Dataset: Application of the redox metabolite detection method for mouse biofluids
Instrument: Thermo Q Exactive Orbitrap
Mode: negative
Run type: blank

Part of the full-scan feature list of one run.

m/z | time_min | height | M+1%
192.103 | 14.35 | 1.6e4 | -
72.970 | 14.35 | 1.5e4 | -
181.959 | 14.35 | 1.2e4 | -
436.828 | 14.37 | 1.1e4 | -
165.997 | 14.38 | 2.3e4 | -
102.064 | 14.38 | 2.1e4 | -
278.881 | 14.38 | 1.9e4 | -
83.014 | 14.38 | 1.8e4 | -
96.988 | 14.38 | 1.7e4 | -
410.825 | 14.38 | 1.7e4 | -
173.118 | 14.38 | 1.7e4 | -
269.212 | 14.38 | 1.7e4 | -
197.958 | 14.38 | 1.6e4 | -
224.948 | 14.38 | 1.3e4 | -
291.160 | 14.38 | 1.2e4 | -
255.901 | 14.38 | 1.2e4 | -
270.252 | 14.38 | 1.2e4 | -
120.045 | 14.38 | 1.2e4 | -
330.922 | 14.40 | 1.7e4 | -
163.040 | 14.40 | 1.6e4 | -
116.072 | 14.40 | 1.6e4 | -
213.143 | 14.43 | 2.5e4 | -
112.040 | 14.43 | 2.3e4 | -
140.035 | 14.43 | 1.7e4 | -
322.862 | 14.43 | 1.6e4 | -
207.103 | 14.43 | 1.3e4 | -
225.150 | 14.43 | 1.3e4 | -
252.944 | 14.43 | 1.1e4 | -
166.015 | 14.45 | 1.5e4 | -
313.079 | 14.45 | 1.4e4 | -
247.912 | 14.45 | 1.2e4 | -
108.046 | 14.48 | 1.6e4 | -
300.894 | 14.48 | 1.5e4 | -
74.025 | 14.48 | 1.3e4 | -
315.058 | 14.50 | 2.0e4 | -
268.924 | 14.50 | 2.0e4 | -
127.051 | 14.50 | 1.8e4 | -
167.108 | 14.50 | 1.6e4 | -
328.888 | 14.50 | 1.2e4 | -
267.233 | 14.53 | 2.8e4 | -
